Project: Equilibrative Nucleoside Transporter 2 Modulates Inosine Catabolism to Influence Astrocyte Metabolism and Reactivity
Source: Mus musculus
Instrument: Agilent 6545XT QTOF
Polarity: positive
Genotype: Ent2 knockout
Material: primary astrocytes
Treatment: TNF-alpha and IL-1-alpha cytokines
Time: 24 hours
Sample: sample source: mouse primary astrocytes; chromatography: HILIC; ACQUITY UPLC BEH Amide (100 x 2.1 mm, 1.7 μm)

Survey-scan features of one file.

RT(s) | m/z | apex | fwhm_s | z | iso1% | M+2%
132 | 157.043 | 1.0e3 | 5 | - | - | -
132 | 144.011 | 6.5e2 | 7 | - | - | -
132 | 159.028 | 6.3e2 | 13 | - | - | -
132 | 239.046 | 5.7e2 | 4 | - | - | -
132 | 57.034 | 5.7e2 | 9 | - | - | -
132 | 96.045 | 4.7e2 | 21 | - | - | -
132 | 243.040 | 4.6e2 | 5 | - | - | -
133 | 107.049 | 1.2e3 | 7 | - | - | -
133 | 131.049 | 8.6e2 | 6 | - | - | -
133 | 139.032 | 5.5e2 | 5 | - | - | -
133 | 156.048 | 4.9e2 | 14 | - | - | -
133 | 151.085 | 2.2e2 | 2 | - | - | -
133 | 112.895 | 8.3e2 | 13 | - | - | -
133 | 139.050 | 6.7e2 | 21 | - | - | -
133 | 239.186 | 5.8e2 | 7 | - | - | -
133 | 173.092 | 3.6e2 | 4 | - | - | -
133 | 233.156 | 3.4e2 | 6 | - | - | -
134 | 149.059 | 3.3e2 | 5 | - | - | -
134 | 258.054 | 3.0e2 | 2 | - | - | -
134 | 93.070 | 7.9e2 | 20 | - | - | -
134 | 189.073 | 7.5e2 | 8 | - | - | -
134 | 247.074 | 6.7e2 | 11 | - | - | -
134 | 421.328 | 5.8e2 | 17 | - | - | -
134 | 117.057 | 3.5e2 | 4 | - | - | -
135 | 135.030 | 1.4e3 | 10 | - | - | -
135 | 223.977 | 9.3e2 | 21 | - | - | -
135 | 80.948 | 9.1e2 | 11 | - | - | -
135 | 147.988 | 5.5e2 | 5 | - | - | -
135 | 144.080 | 5.4e2 | 6 | - | - | -
135 | 288.289 | 5.2e2 | 45 | - | - | -
135 | 297.154 | 4.9e2 | 5 | - | - | -
135 | 85.065 | 4.3e2 | 19 | - | - | -
135 | 106.066 | 3.9e2 | 20 | - | - | -
135 | 205.097 | 7.9e2 | 6 | - | - | -
135 | 127.075 | 5.8e2 | 24 | - | - | -
136 | 356.034 | 1.3e3 | 4 | - | - | -
136 | 168.065 | 1.1e3 | 5 | - | - | -
136 | 146.060 | 9.6e2 | 6 | - | - | -
136 | 95.060 | 9.2e2 | 7 | - | - | -
136 | 240.043 | 8.6e2 | 5 | - | - | -
136 | 118.066 | 4.7e2 | 5 | - | - | -
136 | 130.086 | 4.5e2 | 16 | - | - | -
136 | 142.065 | 3.0e2 | 3 | - | - | -
136 | 249.060 | 2.8e2 | 5 | - | - | -
136 | 132.080 | 1.2e3 | 8 | - | - | -
136 | 253.075 | 9.5e2 | 5 | - | - | -
136 | 227.095 | 5.9e2 | 5 | - | - | -
136 | 130.065 | 4.7e2 | 5 | - | - | -
136 | 196.053 | 4.4e2 | 4 | - | - | -
136 | 94.065 | 4.3e2 | 29 | - | - | -
136 | 83.050 | 4.2e2 | 3 | - | - | -
136 | 156.077 | 4.0e2 | 5 | - | - | -
137 | 174.038 | 1.3e3 | 9 | - | - | -
137 | 115.076 | 6.0e2 | 43 | - | - | -
137 | 182.081 | 4.7e2 | 20 | - | - | -
137 | 124.086 | 4.4e2 | 45 | - | - | -
137 | 111.055 | 4.0e2 | 15 | - | - | -
137 | 199.983 | 3.3e2 | 6 | - | - | -
137 | 149.096 | 2.8e2 | 5 | - | - | -
137 | 323.146 | 2.6e2 | 5 | - | - | -
137 | 153.059 | 9.5e2 | 9 | - | - | -
137 | 413.265 | 3.5e2 | 15 | - | - | -
137 | 88.040 | 3.1e2 | 6 | - | - | -
137 | 226.107 | 2.7e2 | 10 | - | - | -
138 | 202.180 | 7.5e2 | 46 | - | - | -
138 | 96.080 | 7.3e2 | 44 | - | - | -
138 | 257.068 | 3.6e2 | 10 | - | - | -
138 | 226.180 | 3.0e2 | 8 | - | - | -
139 | 201.101 | 1.2e3 | 8 | - | - | -
139 | 139.075 | 7.3e2 | 25 | - | - | -
139 | 169.086 | 5.6e2 | 44 | - | - | -
139 | 393.286 | 3.5e2 | 21 | - | - | -
139 | 275.109 | 3.1e2 | 4 | - | - | -
139 | 242.126 | 9.9e2 | 9 | - | - | -
139 | 391.284 | 5.2e2 | 19 | - | - | -
139 | 253.128 | 5.0e2 | 6 | - | - | -
139 | 74.096 | 4.6e2 | 10 | - | - | -
139 | 296.243 | 3.9e2 | 8 | - | - | -
139 | 141.091 | 3.2e2 | 5 | - | - | -
139 | 168.102 | 2.7e2 | 4 | - | - | -
140 | 355.117 | 1.3e3 | 9 | - | - | -
140 | 87.100 | 1.1e3 | 15 | - | - | -
140 | 215.138 | 4.1e2 | 7 | - | - | -
140 | 180.102 | 4.1e2 | 20 | - | - | -
140 | 212.129 | 2.5e2 | 10 | - | - | -
140 | 82.065 | 8.1e2 | 44 | - | - | -
140 | 326.091 | 6.9e2 | 11 | - | - | -
140 | 242.060 | 4.4e2 | 5 | - | - | -
140 | 292.073 | 4.3e2 | 11 | - | - | -
140 | 121.040 | 4.0e2 | 21 | - | - | -
140 | 102.091 | 3.3e2 | 6 | - | - | -
140 | 181.125 | 3.3e2 | 9 | - | - | -
140 | 144.011 | 3.1e2 | 2 | - | - | -
141 | 229.027 | 5.4e2 | 5 | - | - | -
141 | 173.075 | 3.0e2 | 3 | - | - | -
141 | 211.135 | 2.9e2 | 3 | - | - | -
141 | 367.161 | 2.8e2 | 2 | - | - | -
141 | 204.116 | 1.1e3 | 3 | - | - | -
141 | 213.032 | 9.5e2 | 4 | - | - | -
141 | 98.006 | 7.7e2 | 3 | - | - | -
141 | 162.022 | 7.4e2 | 4 | - | - | -
141 | 298.025 | 5.4e2 | 3 | - | - | -
141 | 359.127 | 4.4e2 | 11 | - | - | -
141 | 173.037 | 4.1e2 | 3 | - | - | -
141 | 447.344 | 4.0e2 | 14 | - | - | -
141 | 267.040 | 3.8e2 | 3 | - | - | -
141 | 337.142 | 3.3e2 | 10 | - | - | -
142 | 246.067 | 1.4e3 | 4 | - | - | -
142 | 228.098 | 9.3e2 | 5 | - | - | -
142 | 222.086 | 8.7e2 | 3 | - | - | -
142 | 395.089 | 7.7e2 | 9 | - | - | -
142 | 101.070 | 7.4e2 | 6 | - | - | -
142 | 322.023 | 5.4e2 | 4 | - | - | -
142 | 266.074 | 5.3e2 | 9 | - | - | -
142 | 183.078 | 5.0e2 | 5 | - | - | -
142 | 255.041 | 4.9e2 | 4 | - | - | -
142 | 157.043 | 4.5e2 | 6 | - | - | -
142 | 125.060 | 3.9e2 | 2 | - | - | -
142 | 188.037 | 3.8e2 | 2 | - | - | -
142 | 89.059 | 3.5e2 | 16 | - | - | -
142 | 449.357 | 3.1e2 | 12 | - | - | -
142 | 304.187 | 2.9e2 | 3 | - | - | -
142 | 306.049 | 1.1e3 | 5 | - | - | -
142 | 81.070 | 1.1e3 | 22 | - | - | -
142 | 250.080 | 1.0e3 | 4 | - | - | -
142 | 233.058 | 7.2e2 | 3 | - | - | -
142 | 113.059 | 7.2e2 | 22 | - | - | -
142 | 247.057 | 5.5e2 | 3 | - | - | -
142 | 102.001 | 5.2e2 | 4 | - | - | -
142 | 199.054 | 5.1e2 | 5 | - | - | -
142 | 377.184 | 4.6e2 | 4 | - | - | -
142 | 169.133 | 4.4e2 | 14 | - | - | -
142 | 216.081 | 4.1e2 | 4 | - | - | -
142 | 154.086 | 3.2e2 | 17 | - | - | -
143 | 100.040 | 1.2e3 | 4 | - | - | -
143 | 168.011 | 8.5e2 | 4 | - | - | -
143 | 324.007 | 5.4e2 | 4 | - | - | -
143 | 124.025 | 4.9e2 | 25 | - | - | -
143 | 155.070 | 4.5e2 | 14 | - | - | -
143 | 155.081 | 4.2e2 | 5 | - | - | -
143 | 206.090 | 3.8e2 | 2 | - | - | -
143 | 250.987 | 2.9e2 | 5 | - | - | -
143 | 128.016 | 9.6e2 | 5 | - | - | -
143 | 159.059 | 6.2e2 | 4 | - | - | -
143 | 157.169 | 4.5e2 | 36 | - | - | -
143 | 95.024 | 4.4e2 | 6 | - | - | -
143 | 143.154 | 3.3e2 | 12 | - | - | -
143 | 108.044 | 3.0e2 | 9 | - | - | -
144 | 109.076 | 1.1e3 | 15 | - | - | -
144 | 202.107 | 9.3e2 | 4 | - | - | -
144 | 223.021 | 7.4e2 | 4 | - | - | -
144 | 124.076 | 6.6e2 | 14 | - | - | -
144 | 103.040 | 4.8e2 | 5 | - | - | -
144 | 153.064 | 4.4e2 | 4 | - | - | -
144 | 99.099 | 4.3e2 | 19 | - | - | -
144 | 209.101 | 4.2e2 | 5 | - | - | -
144 | 152.107 | 3.8e2 | 9 | - | - | -
144 | 356.138 | 3.5e2 | 2 | - | - | -
144 | 148.097 | 2.7e2 | 3 | - | - | -
144 | 90.055 | 1.2e3 | 4 | - | - | -
144 | 184.097 | 6.1e2 | 5 | - | - | -
144 | 195.138 | 4.4e2 | 20 | - | - | -
145 | 251.982 | 4.5e2 | 20 | - | - | -
145 | 59.049 | 4.4e2 | 4 | - | - | -
145 | 175.108 | 4.2e2 | 7 | - | - | -
145 | 100.076 | 1.1e3 | 5 | - | - | -
145 | 116.071 | 7.4e2 | 11 | - | - | -
145 | 231.084 | 5.8e2 | 5 | - | - | -
145 | 269.161 | 3.7e2 | 2 | - | - | -
145 | 128.126 | 3.5e2 | 6 | - | - | -
145 | 197.175 | 3.2e2 | 2 | - | - | -
146 | 122.096 | 6.1e2 | 25 | - | - | -
146 | 144.927 | 1.3e3 | 10 | - | - | -
146 | 160.901 | 4.8e2 | 9 | - | - | -
146 | 89.071 | 3.8e2 | 10 | - | - | -
147 | 118.122 | 5.9e2 | 14 | - | - | -
147 | 143.027 | 5.3e2 | 3 | - | - | -
147 | 151.085 | 2.7e2 | 5 | - | - | -
148 | 335.106 | 1.2e3 | 4 | - | - | -
148 | 169.061 | 7.8e2 | 3 | - | - | -
148 | 233.059 | 4.6e2 | 2 | - | - | -
149 | 292.096 | 1.0e3 | 3 | - | - | -
149 | 209.053 | 9.8e2 | 3 | - | - | -
149 | 156.029 | 7.1e2 | 3 | - | - | -
149 | 76.987 | 6.8e2 | 11 | - | - | -
149 | 162.013 | 6.2e2 | 3 | - | - | -
149 | 195.122 | 4.8e2 | 21 | - | - | -
149 | 372.248 | 8.2e2 | 4 | - | - | -
149 | 135.083 | 6.9e2 | 6 | - | - | -
149 | 182.001 | 5.2e2 | 7 | - | - | -
149 | 155.008 | 4.7e2 | 4 | - | - | -
149 | 109.064 | 4.2e2 | 5 | - | - | -
150 | 198.196 | 8.5e2 | 17 | - | - | -
150 | 130.142 | 7.9e2 | 15 | - | - | -
150 | 69.070 | 7.2e2 | 8 | - | - | -
150 | 106.065 | 6.1e2 | 4 | - | - | -
150 | 94.041 | 5.9e2 | 4 | - | - | -
150 | 155.026 | 5.4e2 | 3 | - | - | -
150 | 183.002 | 5.2e2 | 4 | - | - | -
150 | 107.049 | 5.1e2 | 5 | - | - | -
150 | 159.064 | 3.9e2 | 6 | - | - | -
150 | 297.961 | 3.8e2 | 6 | - | - | -
150 | 90.110 | 3.7e2 | 17 | - | - | -
150 | 96.044 | 2.8e2 | 2 | - | - | -
150 | 262.002 | 1.1e3 | 6 | - | - | -
150 | 275.979 | 7.0e2 | 7 | - | - | -
150 | 497.021 | 4.9e2 | 5 | - | - | -
150 | 296.243 | 4.5e2 | 10 | - | - | -
150 | 111.055 | 3.0e2 | 3 | - | - | -
150 | 96.010 | 2.7e2 | 5 | - | - | -
151 | 147.169 | 8.6e2 | 19 | - | - | -
151 | 233.014 | 6.2e2 | 10 | - | - | -
151 | 228.192 | 4.7e2 | 30 | - | - | -
151 | 276.100 | 4.2e2 | 3 | - | - | -
151 | 196.143 | 6.7e2 | 26 | - | - | -
152 | 133.031 | 1.3e3 | 9 | - | - | -
152 | 56.049 | 9.8e2 | 15 | - | - | -
152 | 232.030 | 3.6e2 | 3 | - | - | -
152 | 169.133 | 3.4e2 | 18 | - | - | -
152 | 102.091 | 3.0e2 | 3 | - | - | -
152 | 198.087 | 1.4e3 | 3 | - | - | -
152 | 104.053 | 1.0e3 | 10 | - | - | -
152 | 134.118 | 4.6e2 | 8 | - | - | -
152 | 87.045 | 3.3e2 | 6 | - | - | -
152 | 172.181 | 3.2e2 | 7 | - | - | -
153 | 281.988 | 7.3e2 | 7 | - | - | -
153 | 82.998 | 5.3e2 | 30 | - | - | -
153 | 180.077 | 3.3e2 | 2 | - | - | -
153 | 337.142 | 2.9e2 | 4 | - | - | -
153 | 519.380 | 4.4e2 | 11 | - | - | -
153 | 142.142 | 3.8e2 | 15 | - | - | -
154 | 221.059 | 1.4e3 | 3 | - | - | -
154 | 374.023 | 1.1e3 | 3 | - | - | -
154 | 305.025 | 9.5e2 | 4 | - | - | -
154 | 114.092 | 8.3e2 | 4 | - | - | -
154 | 242.137 | 5.2e2 | 4 | - | - | -
154 | 451.167 | 4.4e2 | 2 | - | - | -
154 | 394.120 | 1.1e3 | 3 | - | - | -
154 | 73.085 | 8.8e2 | 14 | - | - | -
155 | 143.154 | 4.0e2 | 10 | - | - | -
155 | 121.040 | 1.1e3 | 3 | - | - | -
155 | 96.068 | 5.8e2 | 5 | - | - | -
156 | 331.109 | 1.3e3 | 3 | - | - | -
156 | 277.061 | 1.3e3 | 2 | - | - | -
156 | 283.069 | 8.5e2 | 2 | - | - | -
156 | 241.078 | 6.5e2 | 2 | - | - | -
156 | 297.159 | 5.6e2 | 2 | - | - | -
156 | 215.102 | 4.9e2 | 4 | - | - | -
156 | 299.043 | 3.7e2 | 2 | - | - | -
156 | 148.041 | 2.7e2 | 3 | - | - | -
156 | 201.087 | 1.4e3 | 5 | - | - | -
156 | 100.076 | 9.7e2 | 9 | - | - | -
156 | 174.014 | 6.1e2 | 2 | - | - | -
156 | 160.097 | 5.4e2 | 4 | - | - | -
156 | 155.081 | 5.0e2 | 3 | - | - | -
156 | 100.040 | 3.8e2 | 2 | - | - | -
156 | 144.065 | 3.2e2 | 2 | - | - | -
157 | 102.055 | 1.4e3 | 10 | - | - | -
157 | 150.058 | 8.9e2 | 10 | - | - | -
157 | 303.185 | 8.0e2 | 5 | - | - | -
157 | 73.065 | 3.4e2 | 3 | - | - | -
157 | 155.070 | 5.1e2 | 13 | - | - | -
157 | 88.112 | 3.1e2 | 4 | - | - | -
157 | 107.050 | 3.0e2 | 5 | - | - | -
158 | 399.347 | 9.3e2 | 13 | - | - | -
158 | 123.116 | 4.2e2 | 12 | - | - | -
158 | 237.194 | 3.9e2 | 34 | - | - | -
158 | 96.044 | 3.7e2 | 14 | - | - | -
158 | 141.010 | 3.2e2 | 2 | - | - | -
158 | 99.044 | 7.8e2 | 15 | - | - | -
158 | 111.055 | 5.7e2 | 7 | - | - | -
158 | 111.044 | 4.6e2 | 15 | - | - | -
158 | 154.086 | 3.4e2 | 12 | - | - | -
158 | 125.096 | 2.8e2 | 4 | - | - | -
159 | 149.024 | 7.4e2 | 13 | - | - | -
159 | 152.070 | 7.0e2 | 26 | - | - | -
159 | 140.069 | 6.8e2 | 6 | - | - | -
159 | 85.040 | 4.8e2 | 5 | - | - | -
159 | 85.065 | 4.0e2 | 13 | - | - | -
159 | 126.066 | 3.6e2 | 6 | - | - | -
159 | 196.169 | 3.1e2 | 10 | - | - | -
159 | 201.100 | 1.2e3 | 15 | - | - | -
159 | 197.176 | 9.0e2 | 3 | - | - | -
159 | 143.117 | 8.4e2 | 12 | - | - | -
159 | 223.977 | 8.1e2 | 14 | - | - | -
159 | 101.060 | 7.2e2 | 15 | - | - | -
159 | 142.122 | 5.0e2 | 16 | - | - | -
159 | 243.043 | 4.1e2 | 3 | - | - | -
159 | 391.284 | 4.1e2 | 13 | - | - | -
159 | 251.982 | 3.9e2 | 13 | - | - | -
159 | 262.087 | 3.9e2 | 4 | - | - | -
159 | 114.055 | 3.7e2 | 4 | - | - | -
159 | 110.059 | 3.4e2 | 11 | - | - | -
159 | 298.096 | 2.7e2 | 3 | - | - | -
159 | 88.076 | 2.5e2 | 3 | - | - | -
160 | 178.086 | 1.2e3 | 9 | - | - | -
160 | 425.361 | 4.9e2 | 16 | - | - | -
160 | 88.039 | 4.4e2 | 9 | - | - | -
160 | 69.070 | 3.1e2 | 4 | - | - | -
160 | 186.112 | 2.5e2 | 5 | - | - | -
160 | 123.055 | 1.3e3 | 5 | - | - | -
160 | 167.107 | 9.4e2 | 14 | - | - | -
160 | 81.045 | 7.4e2 | 9 | - | - | -
160 | 128.070 | 6.4e2 | 14 | - | - | -
160 | 74.060 | 4.5e2 | 10 | - | - | -
160 | 155.109 | 3.6e2 | 5 | - | - | -
161 | 116.016 | 1.2e3 | 3 | - | - | -
161 | 146.118 | 5.6e2 | 11 | - | - | -
161 | 183.102 | 4.8e2 | 13 | - | - | -
161 | 99.055 | 4.1e2 | 6 | - | - | -
161 | 83.085 | 3.8e2 | 8 | - | - | -
161 | 137.106 | 3.2e2 | 9 | - | - | -
161 | 181.132 | 2.9e2 | 3 | - | - | -
161 | 114.103 | 1.5e3 | 2 | - | - | -
161 | 295.000 | 7.1e2 | 11 | - | - | -
162 | 626.079 | 5.1e2 | 6 | - | - | -
162 | 337.142 | 3.8e2 | 13 | - | - | -
162 | 342.123 | 3.4e2 | 5 | - | - | -
162 | 102.128 | 2.9e2 | 6 | - | - | -
162 | 501.065 | 1.3e3 | 4 | - | - | -
162 | 136.062 | 9.3e2 | 9 | - | - | -
162 | 795.055 | 8.5e2 | 8 | - | - | -
162 | 376.050 | 5.8e2 | 5 | - | - | -
162 | 670.041 | 5.1e2 | 9 | - | - | -
162 | 98.060 | 4.2e2 | 13 | - | - | -
162 | 78.985 | 3.8e2 | 9 | - | - | -
162 | 253.032 | 3.5e2 | 3 | - | - | -
163 | 163.976 | 1.0e3 | 10 | - | - | -
163 | 127.025 | 9.7e2 | 10 | - | - | -
163 | 539.021 | 3.8e2 | 8 | - | - | -
163 | 222.113 | 7.2e2 | 12 | - | - | -
163 | 88.087 | 6.6e2 | 2 | - | - | -
163 | 109.064 | 6.0e2 | 12 | - | - | -
163 | 648.060 | 5.4e2 | 6 | - | - | -
163 | 156.077 | 4.6e2 | 4 | - | - | -
163 | 129.066 | 3.8e2 | 4 | - | - | -
163 | 181.124 | 3.3e2 | 7 | - | - | -
164 | 189.086 | 9.6e2 | 5 | - | - | -
164 | 545.028 | 5.9e2 | 10 | - | - | -
164 | 147.077 | 5.4e2 | 4 | - | - | -
164 | 817.037 | 4.4e2 | 9 | - | - | -
164 | 142.032 | 4.3e2 | 3 | - | - | -
164 | 198.086 | 4.2e2 | 4 | - | - | -
164 | 172.060 | 3.9e2 | 2 | - | - | -
164 | 173.128 | 8.1e2 | 3 | - | - | -
164 | 242.132 | 6.4e2 | 4 | - | - | -
164 | 95.049 | 4.8e2 | 10 | - | - | -
164 | 185.127 | 4.7e2 | 2 | - | - | -
164 | 99.099 | 3.5e2 | 6 | - | - | -
164 | 101.071 | 3.1e2 | 5 | - | - | -
164 | 241.002 | 2.8e2 | 6 | - | - | -
165 | 123.044 | 1.2e3 | 8 | - | - | -
165 | 85.910 | 5.6e2 | 11 | - | - | -
165 | 276.101 | 3.8e2 | 7 | - | - | -
165 | 335.106 | 1.1e3 | 5 | - | - | -
165 | 119.049 | 6.6e2 | 8 | - | - | -
165 | 303.185 | 3.9e2 | 2 | - | - | -
165 | 117.110 | 3.6e2 | 5 | - | - | -
165 | 393.285 | 3.4e2 | 5 | - | - | -
166 | 228.192 | 3.3e2 | 8 | - | - | -
166 | 82.914 | 3.2e2 | 9 | - | - | -
166 | 567.008 | 3.0e2 | 7 | - | - | -
166 | 234.127 | 7.4e2 | 2 | - | - | -
166 | 195.138 | 4.2e2 | 21 | - | - | -
166 | 196.178 | 3.0e2 | 2 | - | - | -
166 | 107.049 | 2.6e2 | 3 | - | - | -
167 | 153.138 | 8.0e2 | 6 | - | - | -
167 | 263.167 | 6.3e2 | 8 | - | - | -
167 | 435.987 | 4.3e2 | 10 | - | - | -
167 | 137.079 | 4.2e2 | 6 | - | - | -
167 | 277.140 | 3.9e2 | 4 | - | - | -
167 | 342.238 | 3.8e2 | 8 | - | - | -
167 | 105.954 | 3.6e2 | 4 | - | - | -
167 | 214.190 | 3.2e2 | 2 | - | - | -
167 | 91.054 | 1.0e3 | 10 | - | - | -
167 | 222.196 | 6.9e2 | 2 | - | - | -
167 | 93.070 | 5.7e2 | 7 | - | - | -
167 | 330.195 | 3.5e2 | 2 | - | - | -
168 | 110.096 | 1.0e3 | 10 | - | - | -
168 | 103.955 | 8.8e2 | 15 | - | - | -
168 | 130.098 | 7.0e2 | 2 | - | - | -
168 | 266.233 | 6.3e2 | 4 | - | - | -
168 | 55.054 | 6.1e2 | 14 | - | - | -
168 | 359.123 | 5.8e2 | 11 | - | - | -
168 | 166.134 | 4.0e2 | 4 | - | - | -
168 | 180.102 | 3.8e2 | 18 | - | - | -
168 | 108.044 | 3.6e2 | 10 | - | - | -
168 | 195.122 | 3.6e2 | 4 | - | - | -
168 | 112.091 | 3.1e2 | 2 | - | - | -
168 | 70.065 | 8.4e2 | 5 | - | - | -
168 | 174.160 | 7.9e2 | 4 | - | - | -
168 | 108.080 | 4.3e2 | 41 | - | - | -
168 | 114.066 | 3.2e2 | 3 | - | - | -
168 | 156.112 | 3.0e2 | 2 | - | - | -
168 | 143.154 | 3.0e2 | 7 | - | - | -
168 | 411.123 | 2.5e2 | 2 | - | - | -
168 | 171.982 | 2.3e2 | 2 | - | - | -
169 | 297.165 | 1.4e3 | 6 | - | - | -
169 | 217.064 | 1.4e3 | 7 | - | - | -
169 | 420.014 | 1.2e3 | 11 | - | - | -
